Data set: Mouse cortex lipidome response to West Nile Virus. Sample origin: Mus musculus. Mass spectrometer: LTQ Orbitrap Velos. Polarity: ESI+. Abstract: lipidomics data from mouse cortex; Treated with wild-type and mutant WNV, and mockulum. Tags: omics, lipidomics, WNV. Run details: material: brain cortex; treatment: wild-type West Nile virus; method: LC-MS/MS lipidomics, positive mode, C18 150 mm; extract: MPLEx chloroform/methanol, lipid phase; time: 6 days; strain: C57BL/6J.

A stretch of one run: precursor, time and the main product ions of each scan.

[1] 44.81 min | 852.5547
ion 490.4482: 78, ion 568.4830: 150, ion 599.8353: 48, ion 649.4092: 56, ion 667.6732: 72, ion 674.4491: 160, ion 765.4534: 999, ion 794.6282: 358, ion 835.5634: 85

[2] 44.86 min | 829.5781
ion 184.0586: 848, ion 184.9921: 139, ion 202.0879: 83, ion 202.9026: 94, ion 219.1966: 999, ion 263.3092: 153, ion 385.0858: 385, ion 387.0971: 198, ion 421.4147: 164, ion 441.0158: 97, ion 451.5077: 52, ion 457.1706: 175, ion 486.3148: 205, ion 492.4918: 131, ion 614.2681: 122, ion 644.9691: 224, ion 675.7832: 210, ion 689.5256: 215, ion 713.6904: 379, ion 731.5083: 295, ion 735.6075: 163, ion 742.7972: 138, ion 743.6337: 162, ion 744.5042: 143, ion 785.6718: 160, ion 786.5372: 282, ion 795.5522: 122, ion 812.3954: 147

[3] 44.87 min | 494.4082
ion 436.5327: 68, ion 448.3895: 208, ion 449.3601: 999, ion 458.4314: 43, ion 477.4258: 58

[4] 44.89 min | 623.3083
ion 131.0399: 88, ion 143.0084: 77, ion 145.0349: 98, ion 155.1138: 75, ion 157.0359: 101, ion 159.0906: 87, ion 169.0283: 116, ion 171.0955: 86, ion 173.0459: 77, ion 183.0400: 67, ion 185.1261: 100, ion 197.0939: 91, ion 199.1076: 98, ion 201.1562: 78, ion 209.1165: 72, ion 211.1295: 72, ion 213.0964: 81, ion 223.2235: 62, ion 225.1800: 64, ion 237.1049: 63, ion 239.2086: 183, ion 257.2303: 58, ion 267.2254: 72, ion 293.2430: 100, ion 297.3376: 63, ion 313.2103: 999, ion 367.2865: 244, ion 605.6580: 77

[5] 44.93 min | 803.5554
ion 184.1559: 246, ion 311.2687: 223, ion 383.2751: 253, ion 428.4910: 72, ion 533.6710: 147, ion 537.4403: 283, ion 547.2272: 301, ion 560.8408: 280, ion 649.6743: 244, ion 662.6606: 189, ion 688.4706: 396, ion 705.5211: 150, ion 743.0182: 241, ion 744.6907: 217, ion 759.5612: 321, ion 760.7621: 400, ion 767.5366: 287, ion 785.5090: 999

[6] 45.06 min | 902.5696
ion 227.1721: 119, ion 287.0074: 504, ion 287.7915: 44, ion 402.2545: 72, ion 519.2525: 65, ion 574.1364: 74, ion 599.7372: 101, ion 620.3207: 91, ion 623.4027: 109, ion 647.3257: 84, ion 659.4109: 67, ion 695.4110: 98, ion 707.5945: 50, ion 716.4376: 46, ion 717.6199: 914, ion 730.4609: 181, ion 735.5254: 44, ion 761.6881: 43, ion 804.6130: 305, ion 814.5065: 92, ion 815.5228: 999, ion 816.6775: 59, ion 826.7211: 57, ion 839.6954: 45, ion 842.6150: 49, ion 843.9852: 53, ion 844.6049: 236, ion 884.9570: 68

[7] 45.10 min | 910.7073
ion 284.0071: 88, ion 285.1366: 60, ion 296.2356: 60, ion 397.2978: 71, ion 431.1566: 86, ion 446.2295: 69, ion 523.0186: 59, ion 583.4974: 59, ion 584.1852: 62, ion 600.8700: 66, ion 623.5558: 75, ion 645.5563: 62, ion 649.5857: 411, ion 650.5088: 343, ion 651.5743: 999, ion 725.7107: 157, ion 726.7112: 324, ion 767.3120: 50, ion 789.3615: 65, ion 813.4703: 51, ion 825.5865: 138, ion 826.5710: 275, ion 852.7213: 110, ion 855.3984: 75, ion 857.5491: 67, ion 858.6074: 76, ion 868.4269: 59, ion 893.6520: 219

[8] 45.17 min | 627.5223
ion 269.2146: 55, ion 270.2979: 82, ion 271.2591: 66, ion 339.2832: 607, ion 340.2934: 999, ion 341.2926: 761

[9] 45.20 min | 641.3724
ion 167.1839: 58, ion 187.1331: 135, ion 215.1633: 66, ion 227.0835: 54, ion 235.2737: 53, ion 283.2018: 204, ion 301.2081: 81, ion 339.3466: 57, ion 341.2508: 999, ion 355.4008: 82, ion 357.3337: 74, ion 383.4603: 91, ion 395.3035: 187, ion 439.2119: 244, ion 461.7154: 112, ion 514.5891: 102, ion 544.3174: 42, ion 575.5169: 214, ion 578.5341: 56, ion 581.4209: 173, ion 583.4009: 161, ion 585.0948: 78, ion 623.6422: 203

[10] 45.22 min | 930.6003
ion 286.9158: 435, ion 287.9470: 77, ion 625.5327: 999, ion 843.4989: 94

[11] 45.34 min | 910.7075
ion 283.0685: 194, ion 283.9849: 68, ion 285.1306: 111, ion 627.5021: 62, ion 628.5372: 124, ion 647.4711: 62, ion 648.5604: 671, ion 649.5480: 530, ion 650.5186: 999, ion 651.6005: 91, ion 668.7306: 40, ion 725.5874: 827, ion 892.7101: 59

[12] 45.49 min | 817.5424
ion 179.2271: 43, ion 203.0770: 60, ion 219.0882: 844, ion 526.2813: 111, ion 576.2485: 100, ion 599.5190: 54, ion 632.2910: 242, ion 687.7288: 43, ion 688.4666: 325, ion 708.4415: 41, ion 719.5421: 43, ion 742.6525: 45, ion 744.3756: 999

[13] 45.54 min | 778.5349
ion 184.0466: 999, ion 520.6019: 50, ion 593.5374: 70, ion 680.7391: 43, ion 760.5770: 410, ion 761.5359: 85

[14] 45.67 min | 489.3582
ion 206.0833: 49, ion 208.0197: 63, ion 350.3135: 330, ion 388.3445: 71, ion 406.2649: 206, ion 471.3488: 604, ion 472.3583: 999, ion 473.3838: 42

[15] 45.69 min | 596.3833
ion 339.3741: 63, ion 341.2245: 49, ion 342.2013: 109, ion 355.1371: 149, ion 360.3033: 130, ion 467.4793: 92, ion 551.3878: 999, ion 578.7725: 112, ion 579.7314: 139

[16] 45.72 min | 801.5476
ion 203.0409: 87, ion 219.0450: 999, ion 342.1852: 53, ion 351.2975: 44, ion 388.2151: 67, ion 461.3053: 89, ion 501.2028: 99, ion 516.0581: 42, ion 610.1002: 86, ion 616.6969: 76, ion 619.4802: 75, ion 640.2847: 61, ion 660.5956: 105, ion 740.4716: 70, ion 758.3436: 86, ion 783.9597: 515, ion 784.6824: 692

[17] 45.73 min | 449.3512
ion 86.1198: 89, ion 141.1146: 467, ion 142.1246: 484, ion 143.1428: 101, ion 288.3485: 82, ion 289.1719: 264, ion 290.1529: 999, ion 291.1467: 762, ion 308.1848: 103, ion 309.1555: 51, ion 431.3666: 157

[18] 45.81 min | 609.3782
ion 402.0885: 163, ion 409.7087: 120, ion 480.4526: 88, ion 511.2797: 466, ion 552.2894: 239, ion 553.3662: 999, ion 591.4008: 379, ion 593.2797: 95

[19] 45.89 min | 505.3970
ion 123.0109: 132, ion 138.0946: 79, ion 151.0723: 345, ion 157.0293: 44, ion 241.2608: 220, ion 243.1169: 94, ion 277.0974: 137, ion 281.0403: 107, ion 323.1391: 138, ion 337.2689: 167, ion 349.2528: 208, ion 417.0468: 146, ion 422.0131: 85, ion 442.1434: 190, ion 444.3615: 53, ion 445.4718: 238, ion 447.3208: 105, ion 459.2653: 446, ion 460.4866: 914, ion 461.2339: 173, ion 469.3569: 275, ion 470.3423: 103, ion 478.4107: 94, ion 487.3955: 702, ion 488.4591: 999

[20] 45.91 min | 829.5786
ion 178.9711: 572, ion 184.0728: 999, ion 185.0753: 95, ion 219.1736: 866, ion 296.9546: 45, ion 436.2076: 43, ion 617.0962: 40, ion 651.5330: 167, ion 673.5147: 227, ion 697.8512: 42

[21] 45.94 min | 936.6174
ion 282.2956: 221, ion 330.1276: 305, ion 387.2825: 254, ion 465.3504: 251, ion 590.4092: 227, ion 607.4124: 237, ion 655.4058: 327, ion 670.4672: 223, ion 676.7878: 270, ion 678.6829: 229, ion 680.4696: 253, ion 701.5010: 230, ion 702.6907: 308, ion 709.9481: 351, ion 750.3474: 279, ion 751.5361: 245, ion 763.7968: 526, ion 777.7579: 236, ion 838.6123: 393, ion 849.5339: 300, ion 859.2628: 258, ion 862.6600: 326, ion 878.6802: 801, ion 880.8646: 489, ion 891.3315: 227, ion 895.8550: 267, ion 918.7614: 999, ion 919.9537: 443

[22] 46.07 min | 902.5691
ion 717.6511: 84, ion 718.5743: 58, ion 719.5813: 142, ion 815.4540: 111, ion 842.5251: 176, ion 843.5712: 999

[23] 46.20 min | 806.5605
ion 183.9762: 999, ion 185.0214: 248, ion 186.0426: 103, ion 241.1866: 41, ion 336.1543: 68, ion 370.1599: 132, ion 588.3269: 460, ion 621.4714: 100, ion 665.5077: 582, ion 719.5458: 94, ion 788.5951: 108, ion 789.5358: 44, ion 798.0116: 198

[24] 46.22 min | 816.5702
ion 95.0853: 59, ion 119.0848: 44, ion 184.0727: 650, ion 198.9735: 999, ion 199.9772: 81, ion 203.1788: 60, ion 216.9835: 79, ion 313.2728: 452, ion 538.2625: 49, ion 599.5014: 432

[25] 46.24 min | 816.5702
ion 184.0614: 105, ion 198.9275: 999, ion 311.2695: 51, ion 407.2440: 98, ion 437.3606: 52, ion 465.2304: 262, ion 485.3497: 90, ion 512.3088: 47, ion 559.4107: 207, ion 560.3368: 461, ion 586.6494: 120, ion 631.4619: 54, ion 644.6084: 40, ion 645.6223: 65, ion 662.5234: 229, ion 718.6176: 75, ion 730.4200: 91, ion 742.5161: 43, ion 773.6091: 53, ion 779.7595: 141, ion 798.6655: 241

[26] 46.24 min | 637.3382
ion 147.1164: 84, ion 161.0357: 66, ion 179.0463: 52, ion 225.0668: 104, ion 243.0175: 143, ion 255.0772: 147, ion 281.1294: 260, ion 293.1295: 63, ion 311.1396: 352, ion 319.0486: 65, ion 337.0229: 130, ion 337.1917: 143, ion 367.2022: 382, ion 375.1112: 133, ion 385.2126: 115, ion 393.0849: 115, ion 431.1736: 999, ion 469.1162: 46, ion 525.1777: 134, ion 581.2394: 132, ion 637.3402: 527

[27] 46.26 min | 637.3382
ion 375.1435: 99, ion 431.1823: 111, ion 432.1948: 156, ion 581.2476: 999

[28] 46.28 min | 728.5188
ion 184.0466: 999, ion 185.0752: 73, ion 379.2859: 47, ion 487.3994: 54, ion 511.4596: 121, ion 548.6046: 85, ion 557.4648: 57, ion 566.7294: 66, ion 607.4294: 46, ion 626.9285: 106, ion 670.8081: 41, ion 710.0779: 44, ion 710.7650: 194, ion 711.7330: 147, ion 719.2428: 69

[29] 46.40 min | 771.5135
ion 184.9113: 50, ion 195.0580: 88, ion 311.1933: 120, ion 334.1830: 76, ion 422.4038: 276, ion 443.4541: 238, ion 447.2592: 83, ion 502.2192: 162, ion 503.2866: 689, ion 552.4769: 242, ion 553.4225: 278, ion 577.3997: 109, ion 599.6508: 226, ion 639.5057: 95, ion 651.5836: 154, ion 673.6604: 999, ion 689.7817: 94, ion 712.6940: 216, ion 725.4794: 128, ion 728.6901: 496, ion 730.5527: 200, ion 753.9153: 442

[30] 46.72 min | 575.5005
ion 121.0962: 14, ion 123.0416: 22, ion 133.0433: 12, ion 135.0524: 21, ion 149.1061: 21, ion 161.0699: 20, ion 163.1535: 24, ion 173.0838: 11, ion 175.1408: 16, ion 189.1864: 16, ion 191.0844: 10, ion 219.1748: 11, ion 221.1941: 13, ion 235.0782: 12, ion 237.2303: 25, ion 239.1271: 103, ion 245.2200: 32, ion 249.1454: 19, ion 263.2398: 138, ion 265.2588: 25, ion 301.3287: 16, ion 313.3143: 40, ion 319.2715: 209, ion 339.2166: 54, ion 501.4632: 63, ion 519.5240: 30, ion 557.4956: 46, ion 575.5062: 999
